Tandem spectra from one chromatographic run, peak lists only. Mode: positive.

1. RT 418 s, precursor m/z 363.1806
MAJOR (30-100%): [119.0857, 145.1014, 171.1168, 299.1642, 317.1747, 327.1591, 345.1701, 363.1800]
MODERATE (5-30%): [159.1167, 285.1487]

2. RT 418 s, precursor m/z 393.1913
MAJOR (30-100%): [297.1479, 315.1594, 329.1750, 357.1702, 375.1809, 393.1904]
MODERATE (5-30%): [107.0856, 109.0649, 241.1222, 269.1534]

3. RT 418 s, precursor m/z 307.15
MAJOR (30-100%): [119.0857, 145.1013, 147.0806, 151.0755, 159.1171, 229.1227, 243.1383, 289.1438, 289.1801, 307.1533]

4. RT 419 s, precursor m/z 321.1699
MAJOR (30-100%): [243.1386, 257.1537, 303.1590, 321.1695]
MODERATE (5-30%): [145.1014, 157.1015, 159.1172, 183.1170, 261.1490, 275.1646]

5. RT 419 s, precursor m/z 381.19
MAJOR (30-100%): [99.0442, 109.0651, 119.0858, 229.1227, 243.1379, 257.1539, 303.1595, 317.1754, 363.1811, 381.1902]

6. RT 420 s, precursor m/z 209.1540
MAJOR (30-100%): [93.0700, 107.0857, 135.1169]
MODERATE (5-30%): [95.0856, 121.1013, 133.1014, 149.0963, 163.1483, 191.1432, 209.1534]

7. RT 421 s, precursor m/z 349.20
MAJOR (30-100%): [257.1288, 285.1235, 317.1498]
MODERATE (5-30%): [229.1345, 243.1136]
MINOR (0-5%): [138.0916, 148.0394, 212.1074, 240.1021, 349.2007]

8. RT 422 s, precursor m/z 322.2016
MAJOR (30-100%): [322.2019]
MODERATE (5-30%): [83.0493, 87.0442, 101.0599, 115.0755, 121.0649, 124.0759, 154.1229, 220.1336, 304.1909]

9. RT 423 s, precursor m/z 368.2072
MAJOR (30-100%): [101.0599, 112.1123, 287.1644, 333.1699, 351.1808]
MODERATE (5-30%): [273.1485, 305.1748, 315.1586, 319.1546, 368.2097]

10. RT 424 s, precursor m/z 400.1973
MAJOR (30-100%): [245.1176, 287.1280, 305.1385, 319.1541, 333.1331, 337.1644, 351.1441, 365.1591, 365.1976, 383.1690]

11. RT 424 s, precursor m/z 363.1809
MAJOR (30-100%): [299.1642, 345.1701, 363.1802]
MODERATE (5-30%): [107.0858, 119.0857, 157.1015, 271.1695, 285.1489, 317.1753, 327.1593]

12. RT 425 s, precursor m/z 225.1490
MAJOR (30-100%): [109.1013, 225.1488]
MODERATE (5-30%): [95.0856, 107.0857, 121.1013, 147.1170, 149.0963, 165.1276, 189.1276, 207.1382]

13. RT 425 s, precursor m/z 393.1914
MAJOR (30-100%): [119.0859, 157.1012, 171.1171, 269.1543, 315.1597, 329.1758, 357.1702, 375.1807, 393.1898]
MODERATE (5-30%): [255.1384]

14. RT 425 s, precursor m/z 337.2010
MAJOR (30-100%): [107.0857, 133.1014, 171.1175, 217.1225, 231.1382, 235.1324, 259.1339, 273.1488, 319.1543, 337.2002]

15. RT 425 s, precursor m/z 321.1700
MAJOR (30-100%): [197.1327, 243.1379, 303.1593, 321.1690]
MODERATE (5-30%): [107.0857, 119.0857, 145.1014, 157.1014, 257.1540, 275.1646]

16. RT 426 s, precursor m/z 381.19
MAJOR (30-100%): [119.0855, 135.0805, 157.1014, 243.1382, 285.1485, 303.1594, 317.1752, 345.1700, 363.1786, 381.1898]

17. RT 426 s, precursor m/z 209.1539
MAJOR (30-100%): [135.1169]
MODERATE (5-30%): [93.0700, 95.0856, 107.0857, 121.1013, 125.0963, 133.1013, 163.1483, 191.1432, 209.1536]

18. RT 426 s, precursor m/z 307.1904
MAJOR (30-100%): [151.0756, 207.1383]
MODERATE (5-30%): [109.0649, 123.0806, 145.1015, 187.1120, 189.1277, 289.1438, 289.1800, 307.1902]

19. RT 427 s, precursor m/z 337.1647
MAJOR (30-100%): [97.0287, 151.0756, 235.1333, 319.1543, 337.1633]
MODERATE (5-30%): [171.1170, 189.1275, 217.1226, 259.1336, 273.1487]

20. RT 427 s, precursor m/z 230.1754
MAJOR (30-100%): [170.1542, 198.1492]
MODERATE (5-30%): [88.1123, 111.0442, 195.1384]
MINOR (0-5%): [85.0650, 115.0757, 119.0858, 177.1277, 213.1488]

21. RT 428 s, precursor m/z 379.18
MAJOR (30-100%): [93.0701, 109.0651, 119.0859, 255.1388, 269.1541, 287.0854, 301.1437, 315.1595, 347.1071, 361.1628]

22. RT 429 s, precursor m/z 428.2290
MAJOR (30-100%): [315.1594, 329.1758, 333.1331, 333.1698, 347.1864, 361.1656, 375.1807, 379.1790, 393.1943, 410.3082]

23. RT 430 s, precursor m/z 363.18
MAJOR (30-100%): [107.0857, 145.1015, 193.0845, 271.1697, 285.1491, 299.1643, 317.1753, 327.1595, 345.1702, 363.1799]

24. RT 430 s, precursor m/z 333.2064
MAJOR (30-100%): [135.0443]
MODERATE (5-30%): [145.1014, 157.1014, 171.1171, 175.1121, 269.1541, 287.1646, 315.1587, 315.1958, 333.2061]

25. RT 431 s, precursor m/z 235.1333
MAJOR (30-100%): [105.0701, 119.0858, 145.1015, 147.1172, 157.1015, 175.1121, 176.0472, 177.0914, 179.0706, 235.1331]

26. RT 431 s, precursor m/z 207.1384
MAJOR (30-100%): [107.0856, 109.1013, 119.0857, 147.1170, 149.0963, 151.0756, 165.1277, 189.1276, 207.1382]
MODERATE (5-30%): [161.1327]

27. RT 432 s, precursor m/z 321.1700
MAJOR (30-100%): [107.0857, 145.1015, 159.1172, 243.1385, 257.1541, 261.1488, 275.1644, 303.1594, 321.1696]
MODERATE (5-30%): [201.1277]

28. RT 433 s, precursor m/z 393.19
MAJOR (30-100%): [107.0859, 119.0856, 145.1017, 171.1173, 315.1595, 375.1813, 393.1903]
MODERATE (5-30%): [133.1016, 255.1388, 357.1700]

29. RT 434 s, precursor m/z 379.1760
MAJOR (30-100%): [107.0858, 145.1013, 171.1170, 255.1386, 301.1436, 315.1591, 361.1653, 361.2029, 379.1747]
MODERATE (5-30%): [273.1488]

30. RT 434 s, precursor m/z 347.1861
MAJOR (30-100%): [329.1754, 347.1858]
MODERATE (5-30%): [107.0857, 171.1166, 209.1333, 247.0590, 269.1538, 283.1695, 301.1803, 311.1643]

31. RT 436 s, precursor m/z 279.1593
MAJOR (30-100%): [95.0857, 107.0857, 119.0859, 145.1015, 159.1172, 201.1275, 219.1381, 233.1541, 261.1491, 279.1590]

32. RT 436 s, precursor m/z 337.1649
MAJOR (30-100%): [235.1332, 337.1633]
MODERATE (5-30%): [145.1015, 151.0758, 171.1171, 213.1281, 259.1334, 273.1491, 319.1537, 319.1908]

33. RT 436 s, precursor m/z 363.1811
MAJOR (30-100%): [87.0443, 345.1705, 363.1803]
MODERATE (5-30%): [109.1014, 119.0859, 145.1016, 157.1013, 285.1488, 299.1646, 317.1751]

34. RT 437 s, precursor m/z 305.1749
MAJOR (30-100%): [157.1017, 185.1330, 227.1438, 245.1538, 263.1649, 287.1647, 305.1744]
MODERATE (5-30%): [119.0859, 159.1175, 171.1175]

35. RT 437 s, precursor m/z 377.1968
MAJOR (30-100%): [107.0856, 145.1014, 157.1018, 359.1858, 377.1960]
MODERATE (5-30%): [119.0858, 143.0858, 183.1171, 209.1338, 299.1646]

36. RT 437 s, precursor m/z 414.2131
MAJOR (30-100%): [273.1491, 301.1435, 319.1544, 329.1383, 333.1701, 347.1494, 361.1651, 365.1599, 379.1754, 397.1872]

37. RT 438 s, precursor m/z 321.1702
MAJOR (30-100%): [107.0857, 133.1014, 145.1015, 159.1173, 243.1384, 257.1541, 261.1491, 285.1489, 303.1594, 321.1695]

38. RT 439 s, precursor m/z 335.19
MAJOR (30-100%): [317.1749, 317.2119, 335.1852]
MODERATE (5-30%): [107.0857, 119.0859, 145.1015, 171.1172, 229.1227, 271.1697, 299.1645]

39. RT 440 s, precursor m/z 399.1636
MAJOR (30-100%): [399.1664]
MODERATE (5-30%): [81.0701, 95.0855, 107.0857, 109.0651, 109.1016, 119.0859, 123.0806, 133.1013, 135.0806]

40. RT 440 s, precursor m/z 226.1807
MAJOR (30-100%): [163.1484, 180.1749, 226.1806]
MODERATE (5-30%): [81.0702, 83.0858, 95.0857, 97.1013, 107.0857, 121.1013, 181.1589]

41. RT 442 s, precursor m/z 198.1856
MAJOR (30-100%): [81.0702, 83.0858, 97.1014, 107.0857, 163.1485, 181.1590, 198.1857]
MODERATE (5-30%): [111.0807, 114.0916, 121.1015]

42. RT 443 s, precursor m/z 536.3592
MAJOR (30-100%): [110.0967, 536.3596]
MODERATE (5-30%): [430.3321, 448.3435, 518.3486]
MINOR (0-5%): [81.0701, 93.0701, 95.0857, 109.0651, 500.3387]

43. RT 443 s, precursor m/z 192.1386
MAJOR (30-100%): [119.0494, 192.1386]
MODERATE (5-30%): [100.0759]
MINOR (0-5%): [91.0543]

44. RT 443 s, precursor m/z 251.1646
MAJOR (30-100%): [173.1328, 219.1384]
MODERATE (5-30%): [119.0858, 131.0858, 145.1015, 177.1275, 191.1068, 191.1433, 233.1537, 251.1641]

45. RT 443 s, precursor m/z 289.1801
MAJOR (30-100%): [169.1015, 197.1330, 211.1487, 229.1591, 257.1537, 271.1697, 289.1800]
MODERATE (5-30%): [133.1013, 157.1016, 239.1448]

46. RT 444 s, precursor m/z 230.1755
MAJOR (30-100%): [135.1168, 198.1489]
MODERATE (5-30%): [93.0699, 97.0648, 107.0856, 152.1435, 153.1275, 163.1118, 170.1540, 180.1383]

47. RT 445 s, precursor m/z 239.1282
MAJOR (30-100%): [105.0337, 161.0964, 163.0756, 179.1069, 189.0912]
MODERATE (5-30%): [107.0856, 119.0857, 133.1014, 147.0806, 221.1174]

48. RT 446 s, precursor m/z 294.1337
MAJOR (30-100%): [199.0757, 217.0864]
MODERATE (5-30%): [171.0807, 173.0964, 227.0707, 277.1073]
MINOR (0-5%): [157.0651, 233.1174, 235.0971, 259.0970]

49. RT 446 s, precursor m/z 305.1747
MAJOR (30-100%): [227.1434, 287.1644, 305.1746]
MODERATE (5-30%): [143.0858, 145.1014, 157.1014, 159.1171, 185.1327, 245.1534, 269.1539]

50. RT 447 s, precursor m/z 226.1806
MAJOR (30-100%): [208.1700, 226.1803]
MODERATE (5-30%): [81.0702, 83.0858, 95.0857, 107.0857, 121.1013, 162.0078, 163.1485, 180.1750]

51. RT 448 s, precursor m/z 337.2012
MAJOR (30-100%): [97.0286, 151.0756, 235.1332, 337.2010]
MODERATE (5-30%): [133.1015, 175.1121, 189.1277, 207.1382, 305.1750, 319.1902]

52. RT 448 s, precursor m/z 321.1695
MAJOR (30-100%): [321.1677]
MODERATE (5-30%): [107.0856, 119.0858, 145.1014, 157.1016, 159.1171, 243.1385, 257.1540, 275.1641, 303.1588]

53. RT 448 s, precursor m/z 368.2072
MAJOR (30-100%): [231.1386, 233.1543, 273.1490, 287.1646, 291.1592, 305.1747, 315.1590, 319.1542, 333.1697, 351.1809]

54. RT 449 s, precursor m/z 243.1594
MAJOR (30-100%): [81.0702, 123.1170, 243.1601]
MODERATE (5-30%): [85.0650, 91.0544, 109.1014, 133.1013, 151.1120, 187.1332, 208.1417]

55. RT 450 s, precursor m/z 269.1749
MAJOR (30-100%): [81.0702, 93.0701, 95.0857, 107.0857, 121.1013, 149.1328, 159.1172, 177.0916, 191.1071, 269.1760]

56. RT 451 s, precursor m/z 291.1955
MAJOR (30-100%): [107.0856, 133.1013, 145.1013, 157.1014, 213.1640, 241.1589, 259.1693]
MODERATE (5-30%): [119.0857, 121.1013, 171.1170]

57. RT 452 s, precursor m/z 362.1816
MAJOR (30-100%): [155.0705, 173.0812, 345.1549]
MODERATE (5-30%): [111.0441, 217.1073]
MINOR (0-5%): [83.0494, 127.0758, 225.0914, 327.1573, 344.2453]

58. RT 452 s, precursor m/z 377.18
MAJOR (30-100%): [107.0857, 119.0858, 133.1012, 145.1014, 157.1017, 171.1168, 183.1167, 299.1639, 313.1830, 359.1859]

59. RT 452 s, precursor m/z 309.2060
MAJOR (30-100%): [133.1013, 145.1013, 157.1014, 159.1170, 199.1484, 213.1639, 223.1484, 241.1589, 259.1693, 273.1848]

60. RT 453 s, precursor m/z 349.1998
MAJOR (30-100%): [349.1995]
MODERATE (5-30%): [107.0857, 145.1012, 157.1013, 243.1382, 257.1540, 313.1797, 331.1538, 331.1907]
MINOR (0-5%): [105.0699]

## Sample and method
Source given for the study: environmental samples
Mass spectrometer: Q Exactive
Material: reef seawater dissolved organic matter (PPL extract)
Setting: coral reef, Moorea
Extract: solid-phase extraction (PPL)
Dataset: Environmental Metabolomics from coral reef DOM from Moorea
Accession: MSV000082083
